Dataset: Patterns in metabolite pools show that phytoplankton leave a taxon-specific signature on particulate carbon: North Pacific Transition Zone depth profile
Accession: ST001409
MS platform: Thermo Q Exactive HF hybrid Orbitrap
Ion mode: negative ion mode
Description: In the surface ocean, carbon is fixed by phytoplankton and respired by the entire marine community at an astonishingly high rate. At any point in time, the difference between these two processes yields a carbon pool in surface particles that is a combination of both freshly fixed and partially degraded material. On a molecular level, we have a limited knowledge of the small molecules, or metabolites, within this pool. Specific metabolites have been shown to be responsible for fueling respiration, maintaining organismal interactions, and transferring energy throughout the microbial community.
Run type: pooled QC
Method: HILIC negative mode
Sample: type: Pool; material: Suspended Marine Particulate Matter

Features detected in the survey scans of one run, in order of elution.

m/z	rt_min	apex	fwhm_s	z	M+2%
127.897	18.99	1.6e5	22	-	-
107.933	19.00	3.0e5	47	-	-
311.399	19.02	1.5e5	13	-	-
125.899	19.03	2.8e5	52	-	-
108.019	19.03	1.5e5	14	-	-
138.066	19.03	1.3e5	23	-	-
129.091	19.11	1.8e5	80	-	-
149.046	19.11	1.5e5	5	-	-
162.976	19.12	8.8e4	14	-	-
93.008	19.14	1.5e5	20	-	-
96.008	19.14	1.1e5	9	-	-
61.027	19.17	3.6e5	15	-	-
311.898	19.17	1.6e5	39	-	-
156.000	19.17	1.6e5	31	-	-
302.037	19.17	8.0e4	7	-	-
131.035	19.20	3.6e5	11	-	-
157.051	19.20	2.1e5	20	-	-
148.051	19.21	3.4e5	10	-	-
136.051	19.21	3.3e5	12	-	-
121.051	19.21	2.1e5	15	-	-
61.010	19.21	1.8e5	17	-	-
124.051	19.21	1.8e5	14	-	-
171.067	19.21	1.7e5	12	-	-
85.028	19.21	1.1e5	14	-	-
125.035	19.23	1.7e5	14	-	-
108.019	19.23	1.6e5	10	-	-
99.019	19.23	1.2e5	13	-	-
213.073	19.26	1.3e5	6	-	-
88.003	19.26	1.0e5	15	-	-
138.019	19.26	8.9e4	13	-	-
130.040	19.27	2.1e5	18	-	-
97.040	19.27	1.5e5	27	-	-
196.867	19.27	1.5e5	60	-	-
175.062	19.27	1.4e5	25	-	-
311.399	19.27	1.3e5	5	-	-
171.138	19.27	1.3e5	11	-	-
118.903	19.27	1.3e5	6	-	-
111.055	19.27	1.3e5	22	-	-
348.870	19.27	1.1e5	7	-	-
87.019	19.27	9.7e4	13	-	-
186.078	19.29	1.5e5	18	-	-
147.067	19.29	1.3e5	13	-	-
60.948	19.30	4.2e5	173	-	-
61.036	19.30	3.8e5	14	-	-
339.894	19.35	8.3e4	10	-	-
238.892	19.38	3.7e5	13	-	-
83.993	19.38	1.4e5	24	-	-
74.024	19.39	1.3e5	21	-	-
125.899	19.41	2.5e5	16	-	-
60.957	19.42	3.5e5	23	-	-
172.976	19.42	1.2e5	11	-	-
138.019	19.42	1.1e5	6	-	-
61.027	19.45	3.3e5	15	-	-
227.548	19.45	1.8e5	20	-	-
130.983	19.45	1.5e5	10	-	-
162.976	19.45	1.2e5	22	-	-
60.978	19.47	1.7e5	10	-	-
283.265	19.48	1.1e5	14	-	-
171.067	19.50	2.1e5	9	-	-
88.003	19.50	1.3e5	29	-	-
61.004	19.51	2.3e5	15	-	-
97.040	19.53	1.7e5	26	-	-
227.553	19.54	2.5e5	40	-	-
60.979	19.56	2.6e5	36	-	-
348.870	19.56	1.1e5	7	-	-
206.952	19.57	2.0e5	232	-	-
311.399	19.59	1.5e5	18	-	-
191.975	19.60	3.8e5	149	-	-
159.067	19.60	1.6e5	11	-	-
184.007	19.60	1.2e5	16	-	-
99.019	19.60	1.1e5	7	-	-
61.037	19.62	2.0e5	38	-	-
193.973	19.62	1.3e5	5	-	-
61.009	19.63	1.3e5	6	-	-
189.078	19.63	1.2e5	10	-	-
111.055	19.63	1.1e5	5	-	-
194.868	19.66	1.4e5	24	-	-
60.974	19.68	1.6e5	16	-	-
117.018	19.68	1.4e5	10	-	-
130.983	19.68	1.1e5	7	-	-
149.962	19.68	9.3e4	9	-	-
127.896	19.69	1.5e5	17	-	-
61.027	19.71	3.3e5	14	-	-
116.934	19.74	4.6e5	128	-	-
60.957	19.74	3.0e5	13	-	-
60.974	19.74	1.9e5	43	-	-
122.035	19.77	4.5e5	7	-	-
136.051	19.77	4.1e5	6	-	-
107.024	19.77	2.4e5	23	-	-
311.898	19.77	2.0e5	33	-	-
171.067	19.77	2.0e5	5	-	-
159.067	19.77	1.9e5	16	-	-
175.062	19.77	1.9e5	12	-	-
66.009	19.77	1.8e5	10	-	-
162.067	19.77	1.7e5	6	-	-
74.024	19.77	1.4e5	16	-	-
137.035	19.77	9.7e4	19	-	-
146.072	19.77	8.9e4	8	-	-
226.054	19.80	1.2e5	20	-	-
134.960	19.80	1.1e5	11	-	-
172.976	19.81	1.7e5	20	-	-
125.035	19.81	1.6e5	27	-	-
135.982	19.83	2.3e5	80	-	-
100.039	19.83	8.5e4	10	-	-
249.977	19.85	1.9e5	25	-	-
60.974	19.86	2.0e5	21	-	-
158.008	19.86	1.3e5	5	-	-
74.024	19.88	1.5e5	15	-	-
124.051	19.89	2.1e5	15	-	-
129.055	19.89	1.7e5	34	-	-
133.051	19.91	1.8e5	15	-	-
96.008	19.91	1.1e5	5	-	-
131.035	19.95	2.7e5	17	-	-
60.975	19.95	1.7e5	7	-	-
87.019	19.95	1.2e5	33	-	-
76.997	19.95	9.0e4	10	-	-
224.878	19.97	9.5e4	13	-	-
65.013	19.98	3.4e5	18	-	-
108.019	19.98	2.1e5	7	-	-
107.043	19.98	1.7e5	12	-	-
162.067	19.98	1.5e5	7	-	-
121.040	19.98	1.3e5	16	-	-
156.000	19.98	9.2e4	4	-	-
283.265	20.00	1.6e5	46	-	-
310.898	20.01	1.6e5	9	-	-
60.979	20.06	1.8e5	31	-	-
346.873	20.07	1.5e5	33	-	-
161.979	20.09	1.0e5	14	-	-
134.985	20.10	1.1e5	7	-	-
116.906	20.10	8.6e4	5	-	-
112.998	20.13	9.6e4	10	-	-
157.051	20.16	3.2e5	17	-	-
171.067	20.16	2.9e5	7	-	-
162.067	20.16	2.2e5	19	-	-
186.078	20.16	1.6e5	22	-	-
310.898	20.18	1.7e5	23	-	-
137.035	20.18	1.2e5	7	-	-
208.949	20.19	8.8e4	5	-	-
136.051	20.21	4.7e5	6	-	-
148.051	20.21	4.3e5	18	-	-
65.013	20.21	4.1e5	14	-	-
125.899	20.21	2.9e5	46	-	-
74.024	20.21	2.0e5	54	-	-
189.078	20.21	1.8e5	11	-	-
93.008	20.21	1.7e5	14	-	-
226.055	20.22	1.4e5	9	-	-
111.019	20.24	1.4e5	9	-	-
177.078	20.24	1.3e5	11	-	-
224.878	20.25	1.1e5	24	-	-
105.045	20.27	3.8e5	14	-	-
110.035	20.27	2.7e5	17	-	-
97.040	20.27	2.4e5	8	-	-
175.062	20.27	2.1e5	17	-	-
125.035	20.27	1.8e5	32	-	-
96.008	20.27	1.4e5	12	-	-
311.897	20.27	1.4e5	14	-	-
114.019	20.27	1.4e5	19	-	-
72.008	20.27	1.1e5	8	-	-
143.070	20.28	1.1e5	7	-	-
192.972	20.30	4.3e5	358	-	-
227.549	20.30	2.2e5	33	-	-
127.896	20.30	1.4e5	17	-	-
138.019	20.31	8.3e4	12	-	-
100.039	20.33	9.4e4	9	-	-
134.960	20.33	9.2e4	11	-	-
172.976	20.33	8.0e4	8	-	-
60.968	20.39	2.2e5	12	-	-
171.139	20.42	1.0e5	8	-	-
312.398	20.43	1.2e5	14	-	-
130.040	20.45	1.9e5	11	-	-
61.009	20.46	1.5e5	12	-	-
156.000	20.46	1.3e5	20	-	-
150.959	20.46	9.2e4	10	-	-
60.974	20.51	1.9e5	35	-	-
129.055	20.51	1.6e5	28	-	-
226.055	20.51	9.6e4	7	-	-
127.896	20.51	8.7e4	6	-	-
130.983	20.52	1.1e5	6	-	-
196.867	20.52	8.5e4	4	-	-
83.993	20.57	1.3e5	20	-	-
60.980	20.58	2.0e5	19	-	-
193.973	20.60	1.4e5	37	-	-
138.019	20.60	8.5e4	6	-	-
162.067	20.61	1.6e5	19	-	-
138.066	20.64	1.2e5	18	-	-
172.976	20.64	7.7e4	5	-	-
60.974	20.66	2.1e5	30	-	-
131.035	20.67	3.3e5	7	-	-
157.051	20.67	2.0e5	19	-	-
311.897	20.67	1.8e5	10	-	-
145.051	20.69	4.3e5	22	-	-
175.062	20.69	2.5e5	14	-	-
162.976	20.69	1.6e5	10	-	-
100.039	20.69	1.5e5	8	-	-
111.019	20.69	1.4e5	18	-	-
189.078	20.69	1.4e5	12	-	-
202.073	20.69	9.1e4	5	-	-
68.013	20.70	4.2e5	33	-	-
184.007	20.70	1.2e5	5	-	-
310.899	20.72	1.3e5	13	-	-
134.984	20.72	1.1e5	7	-	-
61.027	20.73	3.3e5	10	-	-
130.983	20.75	1.3e5	7	-	-
118.903	20.75	1.2e5	12	-	-
117.018	20.76	1.5e5	10	-	-
346.873	20.76	1.5e5	10	-	-
161.979	20.76	1.2e5	5	-	-
61.007	20.78	2.1e5	54	-	-
120.056	20.79	4.5e5	5	-	-
121.051	20.79	3.0e5	12	-	-
118.040	20.79	3.0e5	15	-	-
133.051	20.79	2.2e5	18	-	-
147.067	20.79	1.6e5	13	-	-
212.835	20.79	9.2e4	5	-	-
121.040	20.81	1.8e5	15	-	-
249.977	20.81	1.3e5	18	-	-
224.878	20.81	9.4e4	7	-	-
196.867	20.82	1.4e5	12	-	-
156.000	20.84	1.1e5	9	-	-
125.899	20.85	2.3e5	43	-	-
93.008	20.85	1.5e5	11	-	-
311.898	20.85	1.2e5	5	-	-
114.019	20.87	1.6e5	43	-	-
283.265	20.87	1.0e5	6	-	-
61.027	20.88	3.5e5	59	-	-
60.979	20.88	2.7e5	17	-	-
227.552	20.88	2.2e5	24	-	-
194.868	20.88	1.3e5	31	-	-
134.960	20.88	1.2e5	7	-	-
125.035	20.90	2.2e5	17	-	-
137.035	20.90	1.3e5	19	-	-
134.986	20.91	1.2e5	12	-	-
60.957	20.93	3.5e5	20	-	-
161.979	20.93	1.4e5	7	-	-
171.139	20.94	1.1e5	6	-	-
138.019	20.94	1.0e5	7	-	-
97.040	20.96	1.8e5	34	-	-
158.008	20.97	1.6e5	14	-	-
78.918	21.00	1.7e5	16	-	-
255.924	21.00	1.4e5	5	-	-
311.898	21.00	1.4e5	5	-	-
87.019	21.00	9.4e4	10	-	-
111.055	21.05	2.0e5	5	-	-
112.998	21.07	1.1e5	9	-	-
83.993	21.07	9.1e4	5	-	-
310.898	21.08	1.3e5	15	-	-
138.019	21.08	1.2e5	11	-	-
156.000	21.08	1.0e5	6	-	-
311.399	21.13	1.3e5	27	-	-
61.009	21.14	1.9e5	56	-	-
61.037	21.14	1.5e5	12	-	-
196.866	21.14	1.2e5	13	-	-
104.985	21.17	2.5e5	74	-	-
149.962	21.17	1.1e5	5	-	-
111.019	21.20	2.5e5	18	-	-
194.868	21.20	1.3e5	14	-	-
249.977	21.20	1.2e5	10	-	-
61.998	21.22	2.0e5	6	-	-
283.265	21.22	8.5e4	6	-	-
60.957	21.23	3.8e5	16	-	-
162.976	21.23	1.3e5	14	-	-
108.019	21.26	3.5e5	11	-	-
107.024	21.26	3.3e5	9	-	-
162.067	21.26	2.5e5	5	-	-
107.043	21.26	2.4e5	7	-	-
60.974	21.26	2.3e5	19	-	-
175.062	21.26	2.3e5	15	-	-
83.993	21.26	1.3e5	17	-	-
255.923	21.28	9.3e4	5	-	-
214.833	21.29	1.2e5	34	-	-
302.035	21.34	1.2e5	7	-	-
61.003	21.37	2.6e5	25	-	-
61.017	21.38	4.0e5	6	-	-
61.027	21.38	2.5e5	13	-	-
108.019	21.40	3.0e5	15	-	-
99.019	21.40	2.1e5	8	-	-
111.055	21.40	2.0e5	11	-	-
160.051	21.40	1.7e5	16	-	-
226.055	21.40	1.3e5	11	-	-
149.046	21.40	1.3e5	21	-	-
162.067	21.41	1.3e5	20	-	-
138.019	21.43	9.3e4	5	-	-
161.046	21.44	1.4e5	18	-	-
194.868	21.44	1.4e5	14	-	-
133.040	21.44	1.3e5	6	-	-
130.040	21.46	2.4e5	12	-	-
158.008	21.46	1.0e5	15	-	-
202.073	21.46	1.0e5	16	-	-
118.903	21.47	1.1e5	9	-	-
173.083	21.49	1.0e5	12	-	-
61.009	21.50	1.8e5	31	-	-
134.960	21.50	8.4e4	5	-	-
65.013	21.52	4.5e5	5	-	-
107.024	21.52	4.2e5	7	-	-
93.008	21.52	2.5e5	17	-	-
114.019	21.52	1.6e5	16	-	-
186.078	21.52	1.3e5	13	-	-
138.066	21.52	1.3e5	7	-	-
100.039	21.52	1.3e5	21	-	-
115.075	21.55	4.1e5	14	-	-
60.974	21.55	1.9e5	14	-	-
157.051	21.56	2.4e5	28	-	-
111.019	21.56	1.4e5	6	-	-
227.552	21.59	2.3e5	33	-	-
177.078	21.59	1.6e5	7	-	-
90.009	21.59	1.4e5	15	-	-
119.024	21.59	1.4e5	15	-	-
156.000	21.59	1.4e5	31	-	-
146.072	21.59	1.1e5	7	-	-
160.979	21.61	4.1e5	184	-	-
103.988	21.61	2.7e5	25	-	-
161.979	21.61	1.4e5	38	-	-
311.399	21.61	1.2e5	8	-	-
162.976	21.61	1.1e5	29	-	-
78.918	21.62	1.7e5	33	-	-
196.866	21.62	1.2e5	23	-	-
224.878	21.64	1.1e5	5	-	-
302.035	21.65	8.5e4	5	-	-
193.973	21.67	1.1e5	13	-	-
118.903	21.67	1.0e5	8	-	-
214.833	21.68	1.0e5	8	-	-
130.983	21.70	1.9e5	33	-	-
311.898	21.70	1.9e5	34	-	-
61.037	21.70	1.7e5	22	-	-
115.075	21.73	4.0e5	8	-	-
171.139	21.73	1.4e5	22	-	-
117.018	21.73	1.1e5	7	-	-
60.957	21.74	3.1e5	10	-	-
98.024	21.76	4.3e5	5	-	-
175.062	21.76	3.8e5	4	-	-
137.035	21.76	2.5e5	4	-	-
189.078	21.76	1.8e5	28	-	-
146.072	21.76	1.3e5	6	-	-
346.873	21.77	9.2e4	6	-	-
116.934	21.79	3.7e5	22	-	-
198.078	21.79	1.1e5	9	-	-
61.998	21.80	2.4e5	5	-	-
302.035	21.80	1.1e5	7	-	-
283.265	21.82	1.2e5	7	-	-
249.977	21.85	1.6e5	11	-	-
118.903	21.85	9.7e4	9	-	-
173.977	21.89	1.3e5	9	-	-
61.003	21.91	3.2e5	14	-	-
114.985	21.91	1.1e5	9	-	-
80.011	21.92	3.6e5	8	-	-
144.975	21.94	2.9e5	7	-	-
61.010	21.94	2.3e5	19	-	-
83.993	21.98	2.8e5	5	-	-
